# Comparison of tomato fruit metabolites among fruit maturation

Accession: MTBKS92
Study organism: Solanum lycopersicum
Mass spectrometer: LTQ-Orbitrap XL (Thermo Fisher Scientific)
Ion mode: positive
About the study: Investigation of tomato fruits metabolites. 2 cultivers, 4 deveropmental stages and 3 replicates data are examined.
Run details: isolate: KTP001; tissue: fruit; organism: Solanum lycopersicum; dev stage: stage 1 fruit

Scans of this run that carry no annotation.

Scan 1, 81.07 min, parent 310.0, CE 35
Top (> 70 %): 281.9,309.9 | High (30–70 %): 267.9 | Mid (10–30 %): 244.0,245.8 | Low (≤ 10 %): 201.9,203.9,207.9,247.0,292.2

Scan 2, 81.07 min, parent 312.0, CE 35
Top (> 70 %): 283.9,311.9 | High (30–70 %): 269.9 | Mid (10–30 %): 245.9,247.9,294.0 | Low (≤ 10 %): 203.9,254.1,270.9,295.0

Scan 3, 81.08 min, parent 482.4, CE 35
Top (> 70 %): 464.9 | High (30–70 %): 283.1

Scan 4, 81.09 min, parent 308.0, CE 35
Top (> 70 %): 307.9 | High (30–70 %): 244.0,265.9,279.9 | Low (≤ 10 %): 201.9,208.0,209.0,245.0,280.9,290.1

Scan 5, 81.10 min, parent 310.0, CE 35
Top (> 70 %): 309.9 | High (30–70 %): 267.8,281.9 | Mid (10–30 %): 243.9,245.9 | Low (≤ 10 %): 201.9,203.8,209.0,247.1,292.0

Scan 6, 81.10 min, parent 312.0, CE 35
Top (> 70 %): 283.9,311.9 | High (30–70 %): 245.9 | Mid (10–30 %): 247.9,269.9,294.1 | Low (≤ 10 %): 203.7,246.9,248.9,285.0

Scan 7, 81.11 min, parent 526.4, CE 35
Top (> 70 %): 327.0 | High (30–70 %): 509.0

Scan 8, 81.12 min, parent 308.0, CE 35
Top (> 70 %): 279.8,307.9 | High (30–70 %): 243.9,265.8 | Mid (10–30 %): 201.9 | Low (≤ 10 %): 174.8,207.9,209.0,244.9,290.1

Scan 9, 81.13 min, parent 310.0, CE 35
Top (> 70 %): 281.9,309.9 | High (30–70 %): 267.8 | Mid (10–30 %): 243.9,246.0 | Low (≤ 10 %): 202.0,203.9,209.0,245.2,247.0

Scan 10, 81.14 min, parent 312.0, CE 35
Top (> 70 %): 284.0,312.0 | High (30–70 %): 269.9 | Mid (10–30 %): 245.9,248.0,294.0 | Low (≤ 10 %): 205.9,247.2,248.9,295.1

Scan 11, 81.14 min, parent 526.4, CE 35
Top (> 70 %): 327.0 | High (30–70 %): 509.1 | Low (≤ 10 %): 508.3

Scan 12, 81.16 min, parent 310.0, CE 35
Top (> 70 %): 281.9,309.9 | High (30–70 %): 267.8 | Mid (10–30 %): 243.9,245.9 | Low (≤ 10 %): 202.0,203.9,208.0,245.1,247.0
